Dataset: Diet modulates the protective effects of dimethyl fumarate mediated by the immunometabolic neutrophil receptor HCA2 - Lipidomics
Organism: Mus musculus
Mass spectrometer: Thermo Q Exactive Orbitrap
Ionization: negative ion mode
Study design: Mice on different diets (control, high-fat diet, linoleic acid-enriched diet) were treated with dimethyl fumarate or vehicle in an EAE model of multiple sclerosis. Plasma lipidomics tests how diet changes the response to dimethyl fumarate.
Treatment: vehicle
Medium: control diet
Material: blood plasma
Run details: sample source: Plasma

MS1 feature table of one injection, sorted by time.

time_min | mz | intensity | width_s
13.63 | 565.128 | 2.9e4 | 20
13.63 | 806.879 | 2.9e4 | 17
13.63 | 1215.555 | 2.8e4 | 10
13.63 | 940.570 | 2.8e4 | 8
13.67 | 609.560 | 4.7e5 | 10
13.67 | 804.594 | 1.6e5 | 10
13.67 | 626.551 | 1.5e5 | 13
13.67 | 1131.581 | 1.4e5 | 20
13.67 | 1266.552 | 1.3e5 | 20
13.67 | 599.532 | 1.0e5 | 10
13.67 | 1066.565 | 8.4e4 | 15
13.67 | 1134.553 | 6.7e4 | 13
13.67 | 1402.527 | 6.6e4 | 17
13.67 | 805.648 | 6.1e4 | 15
13.67 | 1470.513 | 4.5e4 | 31
13.67 | 1120.548 | 4.4e4 | 18
13.67 | 800.615 | 3.8e4 | 31
13.67 | 1202.542 | 3.7e4 | 13
13.67 | 1270.530 | 3.6e4 | 10
13.67 | 1256.521 | 3.3e4 | 23
13.67 | 960.446 | 3.0e4 | 17
13.67 | 1338.518 | 2.9e4 | 10
13.67 | 902.653 | 2.9e4 | 13
13.70 | 563.554 | 2.1e5 | 13
13.70 | 930.589 | 2.0e5 | 15
13.70 | 998.577 | 1.2e5 | 15
13.70 | 1334.538 | 9.8e4 | 18
13.70 | 794.575 | 8.9e4 | 13
13.70 | 653.587 | 4.2e4 | 10
13.70 | 872.584 | 3.9e4 | 8
13.70 | 1212.583 | 3.8e4 | 15
13.70 | 888.629 | 3.3e4 | 9
13.74 | 1162.583 | 5.0e4 | 19
13.74 | 1079.650 | 4.4e4 | 12
13.78 | 875.690 | 5.0e5 | 14
13.78 | 972.560 | 1.1e5 | 17
13.78 | 1040.547 | 1.1e5 | 15
13.78 | 1026.607 | 1.0e5 | 19
13.78 | 943.677 | 9.1e4 | 14
13.78 | 1094.595 | 7.0e4 | 17
13.78 | 1108.535 | 5.2e4 | 15
13.78 | 1011.665 | 5.1e4 | 19
13.78 | 1355.846 | 4.9e4 | 12
13.78 | 815.667 | 4.9e4 | 17
13.78 | 1230.570 | 3.9e4 | 20
13.78 | 896.642 | 3.5e4 | 18
13.78 | 1176.522 | 2.9e4 | 12
13.78 | 1523.539 | 2.8e4 | 16
13.83 | 783.641 | 6.0e5 | 17
13.83 | 979.639 | 4.8e5 | 19
13.83 | 780.639 | 4.7e5 | 13
13.83 | 754.578 | 4.2e5 | 15
13.83 | 1047.627 | 3.1e5 | 19
13.83 | 904.572 | 2.5e5 | 15
13.83 | 1115.614 | 2.4e5 | 19
13.83 | 958.620 | 1.6e5 | 17
13.83 | 816.616 | 1.6e5 | 15
13.83 | 894.628 | 9.8e4 | 10
13.83 | 822.567 | 7.0e4 | 15
13.83 | 636.596 | 6.8e4 | 13
13.83 | 1510.900 | 6.3e4 | 13
13.83 | 871.674 | 6.2e4 | 10
13.83 | 1522.808 | 5.7e4 | 12
13.83 | 1387.567 | 5.1e4 | 21
13.83 | 893.641 | 4.6e4 | 19
13.83 | 682.602 | 4.6e4 | 13
13.83 | 1646.977 | 4.0e4 | 10
13.83 | 1578.885 | 3.8e4 | 10
13.83 | 1455.552 | 3.6e4 | 24
13.83 | 1326.246 | 3.6e4 | 10
13.83 | 1023.666 | 2.7e4 | 15
13.87 | 1672.857 | 4.0e5 | 15
13.87 | 932.708 | 2.5e5 | 10
13.87 | 1469.395 | 2.3e5 | 10
13.87 | 667.515 | 2.2e5 | 160
13.87 | 905.672 | 2.2e5 | 10
13.87 | 1537.382 | 1.8e5 | 10
13.87 | 1183.602 | 1.7e5 | 19
13.87 | 1740.844 | 1.5e5 | 15
13.87 | 1502.887 | 1.4e5 | 10
13.87 | 1605.369 | 1.2e5 | 10
13.87 | 926.917 | 1.1e5 | 14
13.87 | 1136.860 | 1.0e5 | 7
13.87 | 1570.876 | 1.0e5 | 10
13.87 | 1251.589 | 9.9e4 | 21
13.87 | 1808.829 | 8.8e4 | 12
13.87 | 1550.896 | 8.4e4 | 14
13.87 | 1618.884 | 7.8e4 | 12
13.87 | 723.596 | 7.8e4 | 12
13.87 | 960.912 | 7.6e4 | 16
13.87 | 1319.578 | 7.4e4 | 21
13.87 | 892.923 | 7.4e4 | 15
13.87 | 1387.871 | 7.4e4 | 12
13.87 | 1673.358 | 7.1e4 | 7
13.87 | 1469.703 | 6.6e4 | 12
13.87 | 993.654 | 6.2e4 | 33
13.87 | 1638.864 | 6.2e4 | 10
13.87 | 2268.552 | 6.1e4 | 10
13.87 | 735.504 | 6.0e4 | 93
13.87 | 762.568 | 5.6e4 | 15
